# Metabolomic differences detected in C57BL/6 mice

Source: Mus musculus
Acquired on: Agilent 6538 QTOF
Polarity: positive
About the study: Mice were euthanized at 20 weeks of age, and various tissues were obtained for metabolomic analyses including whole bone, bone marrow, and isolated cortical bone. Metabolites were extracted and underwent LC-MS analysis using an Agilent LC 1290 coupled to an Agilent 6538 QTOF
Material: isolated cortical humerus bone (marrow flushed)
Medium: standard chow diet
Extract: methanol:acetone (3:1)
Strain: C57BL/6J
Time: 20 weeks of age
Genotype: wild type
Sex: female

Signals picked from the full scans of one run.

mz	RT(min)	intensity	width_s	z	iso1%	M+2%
231.117	1.14	3.3e4	12	-	-	-
736.623	1.14	2.4e4	7	-	-	-
573.157	1.14	7.1e3	16	1	26	-
688.513	1.16	1.4e4	33	1	39	-
377.173	1.16	1.3e4	22	-	-	-
588.208	1.16	8.7e3	15	1	34	-
560.407	1.18	5.5e5	11	1	34	-
628.336	1.18	1.7e5	25	1	35	9
787.450	1.18	1.5e4	10	1	45	15
808.572	1.18	9.1e3	16	1	52	-
575.424	1.18	8.6e3	11	-	-	-
773.431	1.20	1.0e5	10	1	46	19
794.551	1.20	4.8e4	15	1	44	-
766.521	1.20	2.7e4	16	1	42	-
757.458	1.23	4.1e5	18	1	42	11
752.509	1.23	2.4e5	8	-	-	-
581.463	1.23	8.4e3	11	-	-	-
780.536	1.25	5.3e5	12	1	42	11
243.117	1.25	3.4e4	15	1	11	-
604.438	1.27	1.2e6	10	1	35	8
618.446	1.27	4.4e4	12	1	42	-
192.155	1.29	4.4e5	29	1	11	1
174.143	1.29	2.1e5	27	-	-	-
156.135	1.29	3.3e4	27	1	10	-
651.464	1.29	2.1e4	12	-	-	-
639.404	1.29	2.1e4	12	1	43	-
732.542	1.29	1.4e4	12	1	40	16
648.459	1.32	1.9e6	8	1	37	8
662.473	1.32	9.5e4	8	1	39	-
356.256	1.32	9.0e4	16	1	21	4
134.113	1.32	5.3e4	20	-	-	-
838.583	1.32	4.2e4	10	1	52	-
116.102	1.32	2.9e4	26	-	-	-
121.037	1.32	2.4e4	16	-	-	-
175.150	1.32	2.4e4	23	-	-	-
400.250	1.32	2.1e4	16	1	20	-
262.196	1.32	1.7e4	19	1	17	-
298.220	1.32	1.6e4	18	-	-	-
474.252	1.32	7.8e3	10	1	32	-
628.493	1.32	6.9e3	10	1	50	-
603.404	1.32	6.6e3	8	-	-	-
642.503	1.32	6.6e3	14	1	35	-
138.097	1.34	4.4e4	7	-	-	-
116.106	1.34	2.6e4	15	1	11	-
444.272	1.34	2.2e4	18	1	28	-
275.107	1.34	2.1e4	5	1	17	-
600.460	1.34	1.9e4	10	1	38	-
326.210	1.34	1.0e4	15	-	-	-
267.056	1.34	1.0e4	18	-	-	-
831.477	1.34	7.3e3	14	1	49	26
824.562	1.36	3.6e5	11	1	45	12
706.497	1.36	8.0e4	11	1	47	-
311.198	1.36	1.2e4	18	-	-	-
706.506	1.39	8.6e4	7	1	44	-
817.457	1.39	5.9e4	38	1	45	20
321.123	1.39	2.1e4	22	1	18	-
342.244	1.39	1.9e4	14	1	21	-
721.523	1.39	6.6e3	12	-	-	-
692.488	1.41	1.4e6	11	1	39	10
669.410	1.41	6.6e5	8	1	35	8
664.453	1.41	5.2e5	8	1	38	9
214.136	1.41	3.7e5	40	1	12	1
685.386	1.41	1.7e5	8	1	39	14
683.430	1.41	3.8e4	11	-	-	-
678.466	1.41	3.3e4	8	1	38	12
289.036	1.41	2.4e4	29	-	-	-
644.488	1.41	1.7e4	14	1	40	13
284.179	1.41	1.3e4	31	-	-	-
699.397	1.41	1.2e4	8	1	40	-
370.235	1.41	1.1e4	12	-	-	-
776.568	1.41	8.6e3	18	1	45	24
688.385	1.41	8.0e3	10	-	-	-
328.230	1.41	7.4e3	20	-	-	-
333.182	1.43	4.6e4	19	1	16	-
319.132	1.43	3.2e4	23	-	-	-
275.141	1.43	2.4e4	5	-	-	-
173.076	1.45	4.0e4	25	-	-	-
421.196	1.45	1.1e4	19	1	25	-
370.241	1.45	9.9e3	14	-	-	-
347.164	1.45	9.8e3	15	-	-	-
616.459	1.45	7.7e3	14	1	34	-
750.525	1.48	5.8e4	18	1	47	-
764.548	1.48	7.7e3	8	1	52	-
854.571	1.48	7.6e3	42	1	53	-
727.449	1.50	5.1e4	12	1	41	-
722.495	1.50	3.7e4	11	1	40	12
174.010	1.50	2.9e4	26	-	-	-
743.425	1.50	1.3e4	12	1	41	-
736.510	1.52	7.5e5	18	1	39	10
713.437	1.52	7.3e5	11	1	39	9
708.485	1.52	4.3e5	12	1	42	11
729.410	1.52	1.7e5	12	1	37	15
195.117	1.52	1.8e4	20	-	-	-
841.566	1.54	2.1e4	12	-	-	-
386.230	1.54	1.1e4	19	1	26	-
660.478	1.54	8.5e3	15	-	-	-
377.207	1.54	7.5e3	14	1	27	-
861.487	1.57	2.8e4	20	1	45	23
391.188	1.57	8.7e3	18	1	29	-
217.103	1.59	6.5e5	27	1	10	2
